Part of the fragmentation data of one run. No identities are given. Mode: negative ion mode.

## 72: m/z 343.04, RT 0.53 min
{"data": [[126.91, 50], [157.04, 7], [180.83, 4], [201.03, 100], [202.03, 15], [215.77, 6], [217.77, 9], [218.83, 17], [220.83, 5], [228.81, 4]]}

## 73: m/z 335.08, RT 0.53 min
{"data": [[119.03, 45], [126.90, 100], [172.84, 50], [184.82, 33], [192.96, 40], [198.85, 36], [198.89, 59], [275.06, 49]]}

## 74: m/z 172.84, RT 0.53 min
{"data": [[128.89, 100], [129.41, 5], [156.86, 8], [158.71, 6], [172.84, 95]]}

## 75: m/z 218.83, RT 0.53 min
{"data": [[126.91, 17], [172.84, 4], [174.84, 100]]}

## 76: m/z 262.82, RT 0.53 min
{"data": [[126.91, 100], [218.83, 50], [220.83, 6]]}

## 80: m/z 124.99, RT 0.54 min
{"data": [[106.98, 24], [124.99, 100]]}

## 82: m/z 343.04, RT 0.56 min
{"data": [[126.90, 16], [157.04, 16], [180.83, 3], [182.83, 3], [201.03, 100], [202.03, 20], [215.77, 6], [217.77, 6], [218.83, 4], [342.67, 6]]}

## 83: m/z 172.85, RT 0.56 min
{"data": [[128.89, 88], [172.84, 100]]}

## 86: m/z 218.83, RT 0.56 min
{"data": [[126.90, 15], [174.84, 100]]}

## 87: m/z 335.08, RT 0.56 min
{"data": [[101.02, 38], [119.03, 35], [126.91, 100], [141.00, 57], [253.09, 22], [275.06, 70], [276.06, 29]]}

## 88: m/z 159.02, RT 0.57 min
{"data": [[159.10, 100]]}

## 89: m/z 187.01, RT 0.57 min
{"data": [[117.00, 43], [126.90, 100], [143.02, 47], [159.02, 50]]}

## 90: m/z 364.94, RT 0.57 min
{"data": [[126.90, 44], [180.83, 7], [182.83, 15], [184.82, 6], [188.45, 6], [201.03, 100], [202.03, 8], [208.83, 9], [221.93, 6], [222.93, 25], [223.91, 12], [228.81, 14], [228.88, 13]]}

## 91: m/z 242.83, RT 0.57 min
{"data": [[161.01, 100], [242.83, 91]]}

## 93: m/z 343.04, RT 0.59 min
{"data": [[126.90, 11], [157.04, 16], [201.03, 100], [202.03, 10], [203.02, 6], [215.77, 7], [217.77, 9]]}

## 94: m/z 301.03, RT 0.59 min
{"data": [[126.90, 28], [159.02, 100], [160.02, 28], [160.92, 12], [161.01, 11], [172.84, 26], [174.84, 28], [201.02, 33], [201.03, 34], [216.83, 10], [218.83, 12], [221.87, 17], [300.68, 14]]}

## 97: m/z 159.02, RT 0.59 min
{"data": [[115.02, 100]]}

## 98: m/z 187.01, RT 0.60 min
{"data": [[126.91, 37], [141.00, 63], [143.02, 83], [159.02, 100]]}

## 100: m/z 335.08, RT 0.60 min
{"data": [[101.02, 57], [126.91, 33], [141.00, 63], [253.09, 43], [275.06, 100]]}

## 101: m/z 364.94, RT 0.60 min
{"data": [[126.91, 54], [157.04, 13], [201.03, 100], [208.83, 13], [222.93, 52]]}

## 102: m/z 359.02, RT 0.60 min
{"data": [[125.06, 14], [126.90, 13], [157.04, 15], [172.84, 64], [173.02, 19], [174.99, 49], [201.03, 23], [217.00, 100], [222.93, 15]]}

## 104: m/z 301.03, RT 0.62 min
{"data": [[115.02, 10], [118.01, 10], [126.90, 37], [159.01, 100], [160.02, 21], [161.01, 12], [174.84, 23], [201.03, 32], [202.03, 18]]}

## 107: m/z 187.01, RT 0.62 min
{"data": [[100.03, 27], [126.90, 25], [141.01, 54], [143.02, 100], [159.02, 28]]}

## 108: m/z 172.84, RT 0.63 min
{"data": [[113.61, 63], [128.89, 100], [172.84, 63]]}

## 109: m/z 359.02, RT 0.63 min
{"data": [[172.84, 30], [201.03, 30], [216.84, 16], [217.00, 100], [244.83, 9]]}

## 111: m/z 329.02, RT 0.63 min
{"data": [[119.00, 18], [126.91, 89], [143.02, 77], [179.00, 18], [187.01, 100], [188.01, 17], [189.01, 20], [201.02, 23]]}

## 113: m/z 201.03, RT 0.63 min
{"data": [[113.05, 67], [157.04, 100], [158.04, 32], [159.00, 11], [160.02, 8]]}

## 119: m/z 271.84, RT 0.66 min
{"data": [[126.90, 100]]}

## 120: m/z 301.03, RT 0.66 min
{"data": [[115.03, 31], [117.01, 32], [126.90, 74], [156.01, 16], [159.01, 100], [160.01, 71], [193.88, 17], [201.03, 50], [300.68, 23], [301.03, 21]]}

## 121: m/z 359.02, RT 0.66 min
{"data": [[157.03, 71], [172.84, 45], [201.03, 48], [217.00, 100]]}

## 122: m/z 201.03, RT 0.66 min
{"data": [[113.05, 35], [114.05, 13], [157.04, 100], [158.04, 7], [201.03, 9]]}

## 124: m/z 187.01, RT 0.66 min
{"data": [[126.90, 62], [143.02, 88], [159.02, 100]]}

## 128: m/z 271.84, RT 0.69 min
{"data": [[126.91, 100], [228.00, 5]]}

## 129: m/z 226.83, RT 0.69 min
{"data": [[126.91, 16], [226.83, 100]]}

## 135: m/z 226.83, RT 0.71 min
{"data": [[126.91, 14], [226.83, 100]]}

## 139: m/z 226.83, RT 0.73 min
{"data": [[226.83, 100]]}

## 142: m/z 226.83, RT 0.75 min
{"data": [[100.93, 29], [226.83, 100]]}

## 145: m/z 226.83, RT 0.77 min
{"data": [[101.01, 37], [226.83, 100]]}

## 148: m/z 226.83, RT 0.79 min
{"data": [[226.83, 100]]}

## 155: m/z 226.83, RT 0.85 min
{"data": [[100.93, 46], [226.83, 100]]}

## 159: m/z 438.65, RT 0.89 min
{"data": [[311.74, 100], [313.74, 23], [438.65, 38]]}

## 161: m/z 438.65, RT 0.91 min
{"data": [[126.91, 5], [311.75, 100], [313.74, 14], [438.65, 18]]}

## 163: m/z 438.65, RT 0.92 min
{"data": [[126.90, 4], [311.75, 100], [313.74, 25], [438.65, 21]]}

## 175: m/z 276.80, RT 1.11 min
{"data": [[126.91, 100], [189.44, 4], [276.80, 40]]}

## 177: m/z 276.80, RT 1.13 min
{"data": [[103.17, 4], [126.91, 100], [276.80, 34], [276.83, 5]]}

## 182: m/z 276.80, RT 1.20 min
{"data": [[126.90, 100], [276.80, 56]]}

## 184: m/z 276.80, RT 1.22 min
{"data": [[126.90, 100], [232.93, 4], [250.94, 4], [276.80, 41]]}

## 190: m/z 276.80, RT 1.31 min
{"data": [[126.90, 100], [276.80, 58]]}

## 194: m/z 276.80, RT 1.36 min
{"data": [[126.90, 100], [276.80, 65]]}

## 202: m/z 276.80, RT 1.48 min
{"data": [[126.91, 100], [227.61, 4], [276.80, 43]]}

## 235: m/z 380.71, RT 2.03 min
{"data": [[126.90, 100], [380.71, 27]]}

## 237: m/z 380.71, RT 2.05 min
{"data": [[126.91, 100], [380.71, 17]]}

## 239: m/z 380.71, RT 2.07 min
{"data": [[126.91, 100], [380.72, 23]]}

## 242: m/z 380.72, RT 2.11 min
{"data": [[126.91, 100], [323.36, 4], [380.71, 13]]}

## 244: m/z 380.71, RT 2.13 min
{"data": [[126.91, 100], [380.72, 13]]}

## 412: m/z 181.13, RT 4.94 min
{"data": [[180.84, 100]]}

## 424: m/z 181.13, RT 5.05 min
{"data": [[117.92, 100]]}

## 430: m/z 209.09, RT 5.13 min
{"data": [[209.08, 98], [209.08, 100]]}

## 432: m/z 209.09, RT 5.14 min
{"data": [[209.09, 100]]}

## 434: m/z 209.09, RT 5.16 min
{"data": [[209.08, 100]]}

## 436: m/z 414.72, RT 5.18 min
{"data": [[158.95, 12], [250.75, 69], [252.75, 100], [413.17, 11]]}

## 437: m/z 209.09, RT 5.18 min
{"data": [[209.09, 100]]}

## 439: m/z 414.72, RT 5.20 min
{"data": [[158.95, 27], [250.75, 89], [252.75, 100], [254.75, 28], [356.10, 14]]}

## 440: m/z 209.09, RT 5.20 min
{"data": [[101.97, 36], [209.08, 100]]}

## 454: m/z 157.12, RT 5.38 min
{"data": [[157.12, 100]]}

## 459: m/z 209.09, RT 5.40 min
{"data": [[209.09, 100]]}

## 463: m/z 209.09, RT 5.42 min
{"data": [[209.09, 100]]}

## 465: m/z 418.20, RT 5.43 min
{"data": [[118.04, 31], [148.06, 33], [163.09, 100], [174.06, 29], [189.09, 37], [190.10, 63], [209.08, 29], [418.20, 100]]}

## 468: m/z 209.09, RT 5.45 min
{"data": [[209.08, 100]]}

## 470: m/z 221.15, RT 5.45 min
{"data": [[221.15, 100]]}

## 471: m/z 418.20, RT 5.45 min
{"data": [[163.09, 89], [187.26, 54], [190.10, 100], [201.11, 55], [310.13, 66], [418.20, 85]]}

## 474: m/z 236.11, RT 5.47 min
{"data": [[177.10, 72], [192.12, 100]]}

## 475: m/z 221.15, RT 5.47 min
{"data": [[221.15, 100]]}

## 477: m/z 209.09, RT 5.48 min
{"data": [[209.09, 100]]}

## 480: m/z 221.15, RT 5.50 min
{"data": [[220.14, 37], [221.16, 100]]}

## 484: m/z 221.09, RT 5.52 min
{"data": [[220.15, 83], [221.16, 100]]}

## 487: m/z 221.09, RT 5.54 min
{"data": [[221.09, 71], [221.16, 100]]}

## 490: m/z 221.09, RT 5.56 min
{"data": [[138.91, 100]]}

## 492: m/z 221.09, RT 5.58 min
{"data": [[221.15, 100]]}

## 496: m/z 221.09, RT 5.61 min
{"data": [[221.09, 100]]}

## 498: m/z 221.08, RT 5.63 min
{"data": [[156.94, 98], [221.08, 100]]}

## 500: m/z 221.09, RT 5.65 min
{"data": [[100.93, 100], [126.91, 96], [221.09, 98]]}

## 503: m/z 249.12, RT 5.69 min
{"data": [[233.15, 37], [249.12, 100]]}

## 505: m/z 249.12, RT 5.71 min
{"data": [[249.12, 100]]}

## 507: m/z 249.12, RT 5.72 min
{"data": [[249.12, 100]]}

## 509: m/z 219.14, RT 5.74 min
{"data": [[219.14, 100]]}

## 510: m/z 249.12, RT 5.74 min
{"data": [[249.12, 100]]}

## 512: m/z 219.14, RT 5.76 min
{"data": [[126.91, 73], [219.14, 100]]}

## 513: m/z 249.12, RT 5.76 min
{"data": [[185.49, 19], [249.12, 100]]}

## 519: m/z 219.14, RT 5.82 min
{"data": [[126.91, 27], [219.14, 100]]}

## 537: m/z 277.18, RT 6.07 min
{"data": [[205.16, 52], [277.18, 100]]}

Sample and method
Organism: Asparagopsis taxiformis
Mass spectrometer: Bruker timsTOF
Study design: Seasonal survey of the red alga Asparagopsis taxiformis at Mediterranean sites, linking metabolite profiles to season and seawater temperature. Extracts of gametophytes were separated into crude and vacuum liquid chromatography fractions and profiled by LC-MS/MS.
Preparation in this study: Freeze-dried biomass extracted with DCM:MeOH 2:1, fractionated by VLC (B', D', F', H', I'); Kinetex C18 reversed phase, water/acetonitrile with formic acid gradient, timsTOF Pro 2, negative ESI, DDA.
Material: gametophyte thalli
Time: Summer
Sampling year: 2022
Title: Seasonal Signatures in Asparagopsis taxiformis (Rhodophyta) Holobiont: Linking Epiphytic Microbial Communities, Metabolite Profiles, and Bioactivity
